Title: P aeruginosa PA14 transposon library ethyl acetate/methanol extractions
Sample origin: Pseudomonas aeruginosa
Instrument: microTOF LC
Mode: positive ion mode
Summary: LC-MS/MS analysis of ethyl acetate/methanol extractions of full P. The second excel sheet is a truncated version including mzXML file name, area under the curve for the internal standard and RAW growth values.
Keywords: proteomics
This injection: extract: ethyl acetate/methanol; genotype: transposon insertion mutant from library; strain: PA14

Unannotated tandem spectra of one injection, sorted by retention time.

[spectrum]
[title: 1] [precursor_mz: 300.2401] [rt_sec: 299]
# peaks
159.071 / 215
160.075 / 27
168.081 / 26
172.077 / 155
173.083 / 24
184.077 / 147
185.084 / 120
186.092 / 64
198.091 / 17
298.220 / 522
300.237 / 999

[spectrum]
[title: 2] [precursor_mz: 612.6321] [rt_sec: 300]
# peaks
87.046 / 52
147.126 / 52
159.001 / 55
165.029 / 55
166.087 / 65
177.109 / 101
185.095 / 52
186.076 / 57
212.120 / 44
245.038 / 46
254.145 / 69
287.176 / 75
298.220 / 702
299.220 / 258
300.234 / 999
301.236 / 144
302.238 / 52
312.236 / 287
314.214 / 140
315.208 / 82
316.225 / 88
324.241 / 61
329.219 / 46
379.181 / 48
549.322 / 46
578.352 / 75
588.716 / 61
606.418 / 52

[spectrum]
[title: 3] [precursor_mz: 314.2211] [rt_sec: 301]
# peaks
132.078 / 13
133.051 / 13
146.063 / 85
147.069 / 45
158.061 / 23
159.070 / 234
160.077 / 37
162.057 / 36
172.078 / 163
173.086 / 27
174.058 / 82
175.066 / 347
176.070 / 51
177.075 / 11
183.070 / 15
184.079 / 21
186.085 / 59
188.073 / 260
189.080 / 38
198.092 / 54
202.089 / 27
214.122 / 24
216.103 / 11
298.218 / 11
312.235 / 272
314.217 / 999

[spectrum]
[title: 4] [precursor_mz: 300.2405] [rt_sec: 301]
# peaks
159.071 / 232
160.078 / 21
172.078 / 148
173.083 / 39
184.079 / 187
185.087 / 107
186.093 / 59
198.090 / 21
298.222 / 624
300.237 / 999

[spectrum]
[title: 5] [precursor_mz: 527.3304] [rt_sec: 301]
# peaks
119.971 / 35
169.048 / 159
172.076 / 30
187.058 / 90
203.019 / 42
211.132 / 455
212.135 / 51
246.040 / 30
258.150 / 48
260.166 / 44
270.193 / 34
295.116 / 31
332.152 / 30
357.187 / 914
358.196 / 159
381.260 / 999
382.264 / 139
383.269 / 50
498.516 / 36
525.312 / 33

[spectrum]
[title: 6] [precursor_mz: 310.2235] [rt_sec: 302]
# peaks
144.088 / 134
145.057 / 88
146.066 / 137
147.075 / 113
158.069 / 201
159.070 / 972
160.075 / 281
162.054 / 91
163.062 / 115
172.077 / 999
174.054 / 198
175.065 / 244
176.070 / 139
183.068 / 204
184.074 / 619
185.081 / 254
186.078 / 163
188.070 / 252
196.079 / 209
198.090 / 193
199.075 / 113
200.096 / 99
210.094 / 196
211.100 / 204
213.068 / 86
224.107 / 212
228.091 / 91
256.110 / 94

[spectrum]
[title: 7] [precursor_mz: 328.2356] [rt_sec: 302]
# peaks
95.049 / 69
102.040 / 61
137.979 / 65
145.052 / 84
158.061 / 154
159.069 / 492
160.076 / 356
161.091 / 71
162.059 / 84
171.997 / 78
172.078 / 596
173.080 / 202
174.056 / 136
175.060 / 95
176.069 / 128
185.081 / 171
186.089 / 115
188.075 / 126
190.039 / 111
198.108 / 59
200.111 / 104
202.096 / 56
214.120 / 91
216.101 / 59
223.875 / 65
224.107 / 63
310.224 / 130
326.248 / 999

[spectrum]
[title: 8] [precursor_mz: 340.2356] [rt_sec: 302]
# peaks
111.086 / 157
147.134 / 196
156.089 / 163
158.059 / 286
159.066 / 544
160.072 / 280
167.075 / 168
169.083 / 157
171.078 / 168
172.072 / 640
173.076 / 185
174.059 / 247
176.067 / 247
183.064 / 303
184.080 / 999
185.086 / 774
186.077 / 163
197.083 / 168
198.095 / 477
199.096 / 174
210.126 / 151
214.091 / 230
219.065 / 185
224.104 / 151
242.156 / 157
254.155 / 191
266.143 / 174
280.158 / 230

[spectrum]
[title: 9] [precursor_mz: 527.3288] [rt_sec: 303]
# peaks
169.046 / 91
187.060 / 64
193.124 / 32
211.132 / 475
212.134 / 59
263.042 / 30
271.190 / 34
349.188 / 24
357.190 / 588
358.199 / 103
359.198 / 29
381.263 / 771
382.264 / 149
500.169 / 26
527.322 / 999

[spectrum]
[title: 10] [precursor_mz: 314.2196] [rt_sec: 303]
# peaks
144.042 / 36
146.061 / 199
147.069 / 128
158.063 / 94
159.069 / 678
160.070 / 37
162.056 / 119
172.078 / 220
174.056 / 187
175.064 / 999
176.071 / 184
184.083 / 92
186.089 / 195
188.073 / 731
189.081 / 128
190.082 / 40
196.075 / 38
198.096 / 84
200.102 / 33
202.095 / 45
213.094 / 45
216.104 / 36
228.140 / 43
245.112 / 46
272.207 / 61
286.217 / 34
298.219 / 62
312.223 / 142

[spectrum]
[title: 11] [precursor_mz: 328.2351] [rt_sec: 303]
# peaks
109.100 / 44
130.069 / 51
145.053 / 57
150.055 / 56
158.068 / 107
159.071 / 467
160.075 / 133
161.076 / 52
162.056 / 56
172.078 / 890
173.082 / 209
174.051 / 59
175.067 / 93
176.070 / 147
184.074 / 52
185.080 / 92
186.095 / 75
188.073 / 179
198.094 / 55
200.107 / 96
202.091 / 74
214.121 / 46
226.122 / 117
240.136 / 62
310.223 / 78
325.243 / 80
326.250 / 999
328.231 / 813

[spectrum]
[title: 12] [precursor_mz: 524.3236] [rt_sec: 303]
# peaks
95.049 / 65
112.989 / 88
135.115 / 73
144.080 / 67
151.064 / 82
169.056 / 140
186.094 / 95
187.060 / 172
197.248 / 67
204.074 / 77
211.131 / 659
212.130 / 99
234.070 / 60
241.145 / 71
263.124 / 95
283.182 / 86
287.125 / 105
300.241 / 75
329.161 / 80
334.200 / 65
357.189 / 999
358.191 / 95
381.264 / 995
382.270 / 80
410.203 / 84
416.228 / 60
422.246 / 77
501.310 / 75

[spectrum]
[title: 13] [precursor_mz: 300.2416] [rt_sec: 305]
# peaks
158.063 / 31
159.071 / 858
160.074 / 102
168.081 / 51
172.078 / 572
173.083 / 138
184.079 / 331
185.085 / 233
186.092 / 170
298.221 / 999

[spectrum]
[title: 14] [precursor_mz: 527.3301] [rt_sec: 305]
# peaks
159.113 / 24
169.050 / 81
173.010 / 24
179.150 / 21
183.103 / 53
184.107 / 42
186.085 / 21
187.061 / 107
211.133 / 702
212.134 / 44
229.142 / 25
263.125 / 50
300.238 / 35
305.115 / 21
357.193 / 527
358.195 / 86
380.256 / 25
381.264 / 577
382.269 / 94
383.270 / 33
391.170 / 38
418.142 / 37
423.285 / 24
467.047 / 23
525.300 / 50
527.322 / 999

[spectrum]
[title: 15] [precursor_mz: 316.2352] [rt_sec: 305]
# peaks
116.051 / 12
146.062 / 40
147.068 / 20
158.058 / 12
159.069 / 240
160.075 / 24
162.057 / 76
170.098 / 12
172.077 / 99
173.080 / 18
174.056 / 41
175.065 / 147
176.071 / 19
184.073 / 15
186.094 / 73
187.091 / 12
188.075 / 126
189.080 / 45
198.095 / 12
202.089 / 30
214.121 / 13
216.101 / 26
298.217 / 28
314.213 / 381
316.231 / 999

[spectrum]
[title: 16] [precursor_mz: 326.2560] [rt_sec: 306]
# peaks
159.070 / 295
160.074 / 172
168.084 / 62
170.096 / 52
172.078 / 696
173.082 / 164
182.098 / 49
183.072 / 37
184.079 / 224
185.087 / 135
186.091 / 155
188.074 / 46
190.033 / 40
198.092 / 368
199.099 / 162
200.110 / 69
214.121 / 39
225.111 / 65
256.181 / 43
270.181 / 33
284.309 / 40
324.234 / 999

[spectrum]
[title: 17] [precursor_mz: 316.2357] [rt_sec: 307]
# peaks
144.045 / 11
147.070 / 11
158.063 / 39
159.070 / 277
160.073 / 33
162.057 / 60
163.060 / 10
172.078 / 81
173.083 / 19
175.065 / 42
176.072 / 14
186.093 / 83
187.096 / 9
188.070 / 17
200.108 / 15
214.130 / 12
298.218 / 32
314.214 / 65
316.231 / 999

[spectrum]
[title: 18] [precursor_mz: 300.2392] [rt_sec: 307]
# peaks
130.064 / 13
159.070 / 247
160.073 / 87
168.084 / 30
172.079 / 108
173.083 / 32
184.077 / 113
185.086 / 92
186.092 / 44
198.091 / 43
226.919 / 13
257.175 / 13
298.220 / 408
300.235 / 999

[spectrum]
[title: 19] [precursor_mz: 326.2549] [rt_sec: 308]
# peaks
159.071 / 145
160.075 / 48
168.077 / 20
172.079 / 321
173.085 / 98
174.087 / 15
184.078 / 92
185.085 / 47
186.090 / 42
187.095 / 14
196.079 / 17
197.086 / 14
198.093 / 103
199.099 / 27
200.107 / 41
211.101 / 16
212.112 / 14
284.235 / 15
324.234 / 403
326.250 / 999

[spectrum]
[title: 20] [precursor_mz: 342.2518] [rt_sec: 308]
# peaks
158.064 / 218
159.070 / 477
160.075 / 190
162.052 / 72
172.078 / 270
174.055 / 128
175.069 / 117
176.073 / 155
184.082 / 185
186.085 / 165
188.067 / 102
189.080 / 63
196.078 / 276
198.091 / 274
199.104 / 127
200.112 / 150
211.102 / 89
214.095 / 80
228.139 / 66
244.134 / 63
252.149 / 68
254.158 / 99
294.188 / 137
312.229 / 65
324.237 / 215
325.238 / 63
340.233 / 767
342.248 / 999

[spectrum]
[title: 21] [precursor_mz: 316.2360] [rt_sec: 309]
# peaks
146.063 / 33
147.068 / 16
159.070 / 416
160.073 / 67
162.057 / 60
172.079 / 109
173.086 / 33
174.056 / 21
175.065 / 140
176.068 / 44
186.091 / 99
188.071 / 73
189.076 / 16
200.107 / 29
214.119 / 18
216.104 / 14
228.140 / 13
298.222 / 55
314.216 / 276
316.231 / 999

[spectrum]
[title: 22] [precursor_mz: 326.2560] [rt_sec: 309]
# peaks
159.072 / 121
160.076 / 31
168.085 / 14
172.078 / 321
173.085 / 79
174.089 / 22
182.098 / 13
183.067 / 28
184.078 / 125
185.083 / 37
186.094 / 33
187.101 / 16
196.080 / 11
197.093 / 13
198.093 / 155
199.102 / 55
200.107 / 21
212.109 / 23
224.114 / 12
225.114 / 17
270.183 / 11
324.237 / 352
326.251 / 999

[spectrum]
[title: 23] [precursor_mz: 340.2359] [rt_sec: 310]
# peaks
130.069 / 119
159.071 / 532
160.080 / 86
162.053 / 81
172.080 / 287
173.085 / 97
176.074 / 90
183.071 / 176
184.078 / 126
185.084 / 166
188.071 / 149
196.080 / 141
198.097 / 261
199.107 / 133
202.085 / 76
210.092 / 69
211.101 / 61
214.094 / 170
224.110 / 97
230.121 / 66
238.126 / 134
244.134 / 66
252.145 / 82
266.158 / 64
280.174 / 74
281.169 / 57
324.237 / 215
340.233 / 999

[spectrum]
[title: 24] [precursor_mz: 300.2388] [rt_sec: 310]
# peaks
105.940 / 40
128.988 / 71
146.061 / 53
158.062 / 40
159.071 / 391
160.071 / 69
167.075 / 43
168.079 / 53
172.075 / 375
173.082 / 63
174.060 / 51
175.062 / 170
177.015 / 40
184.079 / 389
185.084 / 296
186.079 / 61
199.097 / 75
200.111 / 81
214.084 / 61
216.113 / 43
220.171 / 45
228.140 / 51
244.140 / 59
245.111 / 49
270.152 / 63
295.182 / 73
298.220 / 999
298.364 / 38

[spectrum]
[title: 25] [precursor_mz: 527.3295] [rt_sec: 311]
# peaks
109.126 / 20
159.074 / 16
169.049 / 42
187.061 / 64
211.135 / 345
212.132 / 31
270.190 / 18
286.191 / 16
339.173 / 16
357.192 / 473
358.194 / 39
381.268 / 446
382.266 / 102
383.269 / 21
395.161 / 14
527.322 / 999

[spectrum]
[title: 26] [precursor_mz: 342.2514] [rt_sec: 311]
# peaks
130.067 / 108
146.067 / 164
158.062 / 203
159.071 / 999
160.077 / 390
162.059 / 102
163.062 / 102
172.077 / 668
175.063 / 242
176.073 / 177
183.074 / 265
184.078 / 105
186.090 / 301
188.077 / 196
196.077 / 249
198.096 / 285
200.108 / 216
210.098 / 121
228.150 / 102
230.123 / 111
243.119 / 105
244.133 / 170
268.171 / 216
294.186 / 102
312.229 / 115
324.150 / 115
324.238 / 966
340.229 / 829

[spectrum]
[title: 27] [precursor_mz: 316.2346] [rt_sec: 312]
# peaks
132.090 / 27
146.062 / 76
147.068 / 70
159.071 / 177
162.053 / 82
163.062 / 28
172.076 / 121
173.093 / 25
174.061 / 103
175.065 / 520
176.067 / 55
179.023 / 23
186.087 / 27
188.076 / 152
189.076 / 89
198.085 / 31
200.105 / 31
210.074 / 23
216.076 / 26
222.105 / 23
227.092 / 27
242.146 / 26
246.100 / 26
273.172 / 26
298.224 / 41
314.052 / 23
314.218 / 453
316.230 / 999

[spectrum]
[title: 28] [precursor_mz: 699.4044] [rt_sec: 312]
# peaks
166.088 / 56
169.051 / 35
187.065 / 35
197.132 / 44
211.137 / 174
212.130 / 43
315.106 / 335
316.118 / 32
317.107 / 34
333.119 / 134
357.185 / 107
385.238 / 34
407.286 / 446
408.290 / 133
409.175 / 36
409.294 / 95
503.249 / 260
504.247 / 54
512.246 / 35
519.219 / 42
553.345 / 148
554.354 / 36
555.345 / 38
607.361 / 34
634.924 / 44
695.959 / 34
696.457 / 82
699.397 / 999

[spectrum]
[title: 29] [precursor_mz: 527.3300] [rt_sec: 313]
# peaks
169.053 / 49
187.059 / 93
211.134 / 473
212.136 / 47
242.156 / 25
245.117 / 24
357.193 / 666
358.194 / 106
359.192 / 28
381.265 / 651
382.262 / 127
509.307 / 20
527.324 / 999

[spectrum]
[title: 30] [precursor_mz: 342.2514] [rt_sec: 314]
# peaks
79.056 / 140
92.059 / 115
97.105 / 115
143.072 / 136
158.061 / 149
159.070 / 999
160.075 / 251
162.061 / 434
172.076 / 519
173.080 / 170
175.065 / 162
176.072 / 115
184.082 / 276
185.087 / 174
186.096 / 327
188.067 / 315
196.081 / 145
198.091 / 480
199.104 / 319
200.107 / 570
214.112 / 153
216.104 / 242
230.123 / 132
243.159 / 119
244.134 / 285
256.131 / 119
324.236 / 761
340.229 / 353
